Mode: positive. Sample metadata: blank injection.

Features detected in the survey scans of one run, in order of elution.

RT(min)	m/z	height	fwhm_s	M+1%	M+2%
2.06	423.182	7.4e4	45	-	-
2.06	231.134	6.8e4	35	-	-
2.06	123.040	5.9e4	34	-	-
2.06	212.105	4.2e4	39	-	-
2.06	149.128	1.6e4	12	-	-
2.06	225.123	1.4e4	33	-	-
2.06	103.131	1.3e4	91	-	-
2.06	92.071	1.2e4	49	-	-
2.09	445.164	2.5e4	26	-	-
2.09	159.113	1.6e4	59	-	-
2.13	112.051	9.4e4	178	-	-
2.13	128.954	3.8e4	10	-	-
2.13	169.097	3.2e4	193	-	-
2.13	212.105	3.2e4	16	-	-
2.13	195.113	3.2e4	101	-	-
2.13	118.083	3.0e4	18	-	-
2.13	331.988	3.0e4	16	-	-
2.13	150.112	2.8e4	69	-	-
2.13	200.968	2.7e4	51	-	-
2.13	235.080	2.1e4	24	-	-
2.13	144.077	1.4e4	20	-	-
2.13	385.196	1.2e4	30	-	-
2.16	924.269	1.2e5	48	86	69
2.16	136.087	9.3e4	220	-	-
2.16	139.061	7.4e4	50	-	-
2.16	102.067	6.5e4	279	-	-
2.16	105.074	3.2e4	22	-	-
2.16	227.139	2.5e4	175	-	-
2.16	89.116	1.8e4	105	-	-
2.16	147.113	1.5e4	26	-	-
2.16	113.084	1.3e4	18	-	-
2.16	103.051	1.0e4	20	-	-
2.19	181.026	1.3e5	12	-	-
2.19	198.052	1.0e5	12	-	-
2.19	684.202	4.9e4	31	-	-
2.19	145.072	1.7e4	12	-	-
2.19	236.072	1.1e4	24	-	-
2.23	222.052	9.4e4	12	-	-
2.23	173.165	2.4e4	81	-	-
2.23	424.185	1.6e4	36	-	-
2.23	173.080	1.5e4	22	-	-
2.23	164.107	1.4e4	20	-	-
2.23	261.159	1.3e4	26	-	-
2.23	121.040	1.1e4	24	-	-
2.23	83.000	9.9e3	16	-	-
2.26	226.084	2.3e4	10	-	-
2.26	102.075	2.1e4	48	-	-
2.26	73.040	2.1e4	101	-	-
2.26	154.086	1.8e4	77	-	-
2.26	144.065	1.4e4	26	-	-
2.26	150.128	1.4e4	62	-	-
2.26	173.100	1.2e4	44	-	-
2.26	656.251	9.7e3	10	-	-
2.29	999.288	3.7e4	32	-	-
2.29	685.203	3.4e4	34	-	-
2.29	680.478	2.5e4	31	-	-
2.29	190.107	1.9e4	37	-	-
2.29	142.097	1.8e4	75	-	-
2.29	154.072	1.7e4	148	-	-
2.29	209.158	1.5e4	36	-	-
2.29	154.061	1.5e4	32	-	-
2.29	168.077	1.4e4	97	-	-
2.29	759.221	1.3e4	24	-	-
2.29	144.138	1.2e4	30	-	-
2.29	122.060	1.0e4	18	-	-
2.33	686.201	2.5e4	30	-	-
2.33	231.062	1.4e4	54	-	-
2.33	197.128	1.3e4	79	-	-
2.33	196.108	1.3e4	12	-	-
2.33	185.013	1.1e4	35	-	-
2.33	386.093	1.0e4	18	-	-
2.33	170.129	9.2e3	10	-	-
2.33	147.055	8.6e3	12	-	-
2.36	99.092	2.1e4	44	-	-
2.36	339.345	1.4e4	35	-	-
2.40	998.287	3.5e4	41	-	-
2.40	156.040	1.5e4	32	-	-
2.40	167.101	1.0e4	28	-	-
2.40	476.306	9.8e3	12	-	-
2.43	210.016	1.3e4	28	-	-
2.46	149.023	2.0e4	57	-	-
2.46	158.096	1.4e4	24	-	-
2.46	184.133	1.3e4	34	-	-
2.46	297.261	1.0e4	18	-	-
2.46	760.218	1.0e4	18	-	-
2.49	211.108	1.1e4	12	-	-
2.49	359.136	8.9e3	10	-	-
2.49	161.092	8.6e3	16	-	-
2.52	330.263	7.9e3	12	-	-
2.56	83.064	3.2e4	15	-	-
2.56	758.220	1.7e4	34	-	-
2.56	279.073	1.3e4	107	-	-
2.56	118.069	1.2e4	61	-	-
2.56	137.046	9.9e3	14	-	-
2.59	228.070	1.7e4	35	-	-
2.59	274.274	1.4e4	104	-	-
2.59	200.013	1.3e4	61	-	-
2.59	170.997	8.3e3	14	-	-
2.62	402.116	3.4e4	121	-	-
2.62	210.087	1.5e4	53	-	-
2.62	172.129	1.1e4	12	-	-
2.62	124.082	1.1e4	18	-	-
2.62	93.045	1.0e4	47	-	-
2.62	180.138	9.0e3	22	-	-
2.65	336.180	1.6e4	10	-	-
2.65	243.082	1.1e4	22	-	-
2.65	263.237	1.0e4	22	-	-
2.65	197.165	1.0e4	8	-	-
2.65	110.105	9.5e3	22	-	-
2.65	183.149	9.1e3	18	-	-
2.65	195.138	9.1e3	18	-	-
2.65	134.096	7.7e3	18	-	-
2.69	165.986	1.2e4	34	-	-
2.69	224.185	1.2e4	37	-	-
2.69	262.143	1.0e4	28	-	-
2.69	119.086	9.9e3	22	-	-
2.69	167.093	9.9e3	10	-	-
2.69	211.144	9.2e3	29	-	-
2.72	84.081	1.1e5	110	-	-
2.72	170.129	1.3e4	14	-	-
2.72	353.219	1.2e4	12	-	-
2.72	182.067	9.5e3	32	-	-
2.76	214.143	1.6e4	43	-	-
2.76	257.266	1.3e4	49	-	-
2.76	133.101	1.2e4	22	-	-
2.76	232.118	1.2e4	18	-	-
2.76	170.092	1.1e4	24	-	-
2.76	133.076	9.6e3	15	-	-
2.76	169.072	9.3e3	28	-	-
2.76	246.171	8.7e3	15	-	-
2.76	150.066	8.5e3	34	-	-
2.79	137.071	4.3e4	22	-	-
2.79	380.173	1.2e4	20	-	-
2.79	120.081	1.2e4	44	-	-
2.79	135.055	1.2e4	73	-	-
2.79	125.096	1.1e4	24	-	-
2.79	122.060	1.0e4	26	-	-
2.79	132.081	9.9e3	38	-	-
2.82	252.575	1.7e4	11	-	-
2.82	299.277	1.5e4	38	-	-
2.82	279.093	1.3e4	77	-	-
2.82	166.980	9.9e3	37	-	-
2.82	168.149	9.7e3	16	-	-
2.85	212.084	2.8e4	38	-	-
2.85	190.050	2.3e4	32	-	-
2.85	164.107	1.5e4	81	-	-
2.85	155.048	1.3e4	46	-	-
2.85	159.076	1.3e4	44	-	-
2.85	261.159	1.2e4	14	-	-
2.85	339.300	1.2e4	20	-	-
2.85	424.185	1.1e4	22	-	-
2.85	118.050	1.1e4	54	-	-
2.85	125.035	9.6e3	24	-	-
2.88	130.074	1.5e4	77	-	-
2.88	154.061	9.3e3	9	-	-
2.88	163.123	8.5e3	16	-	-
2.92	139.050	5.8e4	39	-	-
2.92	251.067	1.4e4	87	-	-
2.92	126.078	1.4e4	53	-	-
2.92	265.177	1.1e4	28	-	-
2.92	112.040	9.7e3	11	-	-
2.92	183.051	9.2e3	42	-	-
2.95	121.040	3.5e4	24	-	-
2.95	182.118	1.5e4	46	-	-
2.95	231.143	1.5e4	59	-	-
2.95	211.108	1.3e4	37	-	-
2.98	87.092	1.1e4	28	-	-
2.98	128.045	9.5e3	22	-	-
2.98	221.165	8.9e3	24	-	-
2.98	144.077	8.0e3	16	-	-
3.01	256.202	2.2e4	126	-	-
3.01	209.103	1.5e4	34	-	-
3.01	681.482	1.4e4	95	-	-
3.01	142.050	1.4e4	148	-	-
3.01	185.627	1.3e4	18	-	-
3.01	138.102	1.1e4	20	-	-
3.01	180.159	6.8e3	12	-	-
3.05	100.112	1.2e5	168	-	-
3.05	261.130	1.4e4	63	-	-
3.05	172.129	1.2e4	32	-	-
3.05	95.086	1.1e4	14	-	-
3.05	173.067	1.1e4	16	-	-
3.05	203.081	1.1e4	26	-	-
3.05	79.042	9.3e3	16	-	-
3.09	139.069	1.9e4	69	-	-
3.09	153.091	1.3e4	71	-	-
3.09	359.136	1.2e4	20	-	-
3.09	158.190	1.2e4	30	-	-
3.09	119.093	1.1e4	26	-	-
3.09	107.071	8.3e3	14	-	-
3.12	403.100	1.4e4	63	-	-
3.12	112.089	1.1e4	37	-	-
3.15	156.040	1.5e4	41	-	-
3.15	124.083	1.3e4	28	-	-
3.15	266.232	9.4e3	30	-	-
3.19	401.247	1.3e4	57	-	-
3.19	98.060	1.3e4	22	-	-
3.22	648.461	2.4e4	49	-	-
3.22	144.138	1.9e4	200	-	-
3.22	170.997	1.3e4	32	-	-
3.22	193.143	9.7e3	18	-	-
3.25	118.082	2.5e4	28	-	-
3.25	476.306	1.5e4	120	-	-
3.25	253.094	1.3e4	71	-	-
3.25	158.137	1.3e4	57	-	-
3.25	114.094	1.1e4	14	-	-
3.25	145.072	1.1e4	16	-	-
3.28	224.185	1.6e4	14	-	-
3.28	268.104	1.5e4	28	-	-
3.28	158.096	1.4e4	12	-	-
3.28	245.113	1.3e4	9	-	-
3.28	92.071	1.2e4	20	-	-
3.28	162.102	1.0e4	18	-	-
3.31	261.160	1.2e4	14	-	-
3.31	313.078	9.7e3	12	-	-
3.34	165.986	9.3e3	18	-	-
3.38	647.458	3.9e4	120	-	-
3.38	219.089	2.9e4	106	-	-
3.38	150.112	2.9e4	28	-	-
3.38	182.092	1.2e4	49	-	-
3.38	122.060	1.2e4	41	-	-
3.38	173.100	1.1e4	26	-	-
3.38	170.081	9.6e3	14	-	-
3.41	252.575	1.5e4	12	-	-
3.41	194.129	1.3e4	24	-	-
3.41	284.286	1.3e4	24	-	-
3.41	101.116	9.5e3	26	-	-
3.41	83.122	8.7e3	12	-	-
3.45	290.269	2.1e4	299	-	-
3.45	221.086	1.1e4	24	-	-
3.45	123.117	1.0e4	38	-	-
3.45	232.118	9.0e3	16	-	-
3.45	210.112	8.3e3	14	-	-
3.48	212.105	2.7e4	61	-	-
3.48	141.091	1.4e4	45	-	-
3.48	216.159	1.1e4	16	-	-
3.51	115.123	4.0e4	128	-	-
3.51	83.064	3.5e4	14	-	-
3.51	663.452	1.6e4	63	-	-
3.51	87.092	1.3e4	47	-	-
3.51	124.083	1.3e4	36	-	-
3.51	184.133	1.3e4	43	-	-
3.51	179.064	8.7e3	24	-	-
3.55	120.056	5.9e4	297	-	-
3.55	225.087	2.0e4	184	-	-
3.55	168.113	1.8e4	75	-	-
3.55	127.095	1.5e4	164	-	-
3.55	177.062	1.3e4	26	-	-
3.55	96.058	1.1e4	34	-	-
3.58	231.124	1.8e4	33	-	-
3.58	167.986	1.5e4	164	-	-
3.58	230.175	1.4e4	97	-	-
3.58	210.016	1.3e4	65	-	-
3.58	221.165	1.3e4	14	-	-
3.58	93.045	1.0e4	16	-	-
3.61	212.084	3.1e4	9	-	-
3.61	118.082	2.8e4	63	-	-
3.61	150.066	1.5e4	24	-	-
3.61	227.175	1.3e4	55	-	-
3.61	154.061	1.3e4	29	-	-
3.61	116.144	1.1e4	35	-	-
3.65	120.081	1.3e4	67	-	-
3.65	119.086	1.3e4	44	-	-
3.65	190.107	1.2e4	20	-	-
3.65	184.035	1.1e4	10	-	-
3.65	119.093	9.0e3	25	-	-
3.65	124.051	8.6e3	22	-	-
3.67	95.024	1.2e5	162	-	-
3.67	140.082	5.3e4	303	-	-
3.67	257.149	3.5e4	126	-	-
3.67	137.065	2.0e4	63	-	-
3.67	261.159	1.4e4	47	-	-
3.67	242.284	1.4e4	75	-	-
3.67	259.105	1.4e4	127	-	-
3.67	224.128	1.4e4	18	-	-
3.67	217.083	1.2e4	31	-	-
3.67	144.065	1.2e4	34	-	-
3.67	211.108	1.2e4	14	-	-
3.67	180.138	1.2e4	26	-	-
3.67	297.159	1.0e4	26	-	-
3.67	172.129	8.6e3	13	-	-
3.71	104.107	7.1e4	121	-	-
3.71	610.183	1.3e4	28	-	-
3.71	140.034	1.3e4	26	-	-
3.71	173.100	1.2e4	16	-	-
3.71	184.108	1.1e4	35	-	-
3.71	244.154	8.5e3	19	-	-
3.74	94.053	3.7e4	107	-	-
3.74	107.061	1.6e4	62	-	-
3.74	193.143	1.4e4	14	-	-
3.74	339.345	1.3e4	47	-	-
3.74	331.988	1.3e4	14	-	-
3.74	336.180	1.3e4	39	-	-
3.74	122.547	8.0e3	14	-	-
3.77	100.076	9.8e4	369	-	-
3.77	196.108	1.5e4	182	-	-
3.77	91.055	1.3e4	45	-	-
3.77	224.185	1.2e4	31	-	-
3.77	196.001	1.2e4	36	-	-
3.77	182.118	1.1e4	29	-	-
3.77	188.948	1.1e4	20	-	-
3.77	159.076	8.4e3	25	-	-
3.84	252.575	2.2e4	45	-	-
3.84	140.118	1.7e4	49	-	-
3.84	200.013	1.5e4	131	-	-
3.84	158.092	1.3e4	16	-	-
3.84	313.079	1.2e4	25	-	-
3.84	106.053	1.1e4	28	-	-
3.84	195.138	1.0e4	32	-	-
3.91	87.056	1.1e5	73	-	-
3.91	197.165	1.8e4	47	-	-
3.91	182.092	1.6e4	55	-	-
3.91	197.128	1.3e4	20	-	-
3.91	137.046	1.2e4	30	-	-
3.94	126.055	9.7e4	312	-	-
3.94	118.091	2.4e4	89	-	-
3.94	336.052	1.7e4	121	-	-
3.94	244.133	1.2e4	45	-	-
3.94	135.055	8.9e3	17	-	-
3.98	157.170	2.1e4	77	-	-
3.98	133.076	1.5e4	14	-	-
3.98	128.045	8.9e3	16	-	-
3.98	366.073	7.9e3	14	-	-
4.01	143.081	9.3e4	240	-	-
4.01	118.082	2.7e4	17	-	-
4.01	344.227	2.7e4	59	-	-
4.01	181.097	2.5e4	85	-	-
4.01	173.067	1.2e4	43	-	-
4.01	166.064	1.0e4	25	-	-
4.01	258.170	1.0e4	24	-	-
4.01	131.056	9.4e3	37	-	-
4.01	185.013	9.2e3	31	-	-
4.01	245.113	7.9e3	10	-	-
4.04	151.096	1.1e5	55	-	-
4.04	114.055	1.7e4	53	-	-
4.04	228.071	1.3e4	35	-	-
4.04	297.261	1.2e4	25	-	-
4.04	251.154	9.8e3	37	-	-
4.07	284.294	2.3e4	146	-	-
4.07	164.970	2.2e4	178	-	-
4.07	102.075	2.0e4	103	-	-
4.07	73.040	2.0e4	153	-	-
4.07	151.975	1.9e4	178	-	-
4.07	184.097	1.2e4	67	-	-
4.07	162.076	1.0e4	13	-	-
4.07	432.237	8.1e3	26	-	-
4.10	148.087	2.0e4	216	-	-
4.10	231.143	1.8e4	63	-	-
4.10	149.023	1.4e4	57	-	-
4.10	89.060	1.1e4	22	-	-
4.10	236.073	1.0e4	24	-	-
4.13	128.065	2.1e4	63	-	-
4.13	116.144	1.4e4	25	-	-
4.13	170.081	1.4e4	18	-	-
4.13	114.094	1.2e4	22	-	-
4.13	139.075	1.1e4	41	-	-
4.17	122.081	1.2e5	63	-	-
4.17	283.282	8.4e4	512	-	-
4.17	110.035	2.3e4	142	-	-
4.17	127.050	2.0e4	59	-	-
4.17	150.066	1.3e4	31	-	-
4.17	610.183	1.3e4	26	-	-
4.17	166.980	1.3e4	29	-	-
4.17	170.056	1.2e4	14	-	-
4.17	161.092	1.0e4	21	-	-
4.17	238.180	8.8e3	12	-	-
4.17	83.122	8.6e3	18	-	-
4.20	118.082	3.0e4	20	-	-
4.20	210.087	1.7e4	170	-	-
4.20	93.045	1.4e4	45	-	-
4.20	91.055	1.3e4	37	-	-
4.20	158.096	1.2e4	46	-	-
4.20	203.081	1.1e4	46	-	-
4.20	182.154	1.1e4	34	-	-
4.20	121.101	1.1e4	34	-	-
4.20	152.100	1.1e4	20	-	-
4.20	235.180	1.0e4	41	-	-
4.27	212.084	3.2e4	18	-	-
4.27	225.134	1.9e4	176	-	-
4.27	211.108	1.7e4	31	-	-
4.27	184.133	1.4e4	79	-	-
4.27	121.040	1.0e4	18	-	-
4.30	285.180	1.8e4	41	-	-
4.30	331.988	1.6e4	49	-	-
4.30	173.092	1.5e4	83	-	-
4.30	166.117	1.5e4	106	-	-
4.30	401.247	1.4e4	57	-	-
4.30	132.066	1.4e4	77	-	-
4.30	245.113	1.3e4	10	-	-
4.30	126.078	1.3e4	123	-	-
4.34	164.981	1.8e4	128	-	-
4.34	166.107	1.8e4	75	-	-
4.34	216.099	1.5e4	24	-	-
4.34	213.160	1.5e4	176	-	-
4.34	197.128	1.4e4	12	-	-
4.34	228.071	1.4e4	20	-	-
4.37	155.107	4.3e4	310	-	-
4.37	183.113	3.9e4	425	-	-
4.37	151.061	1.9e4	146	-	-
4.37	132.081	1.2e4	49	-	-
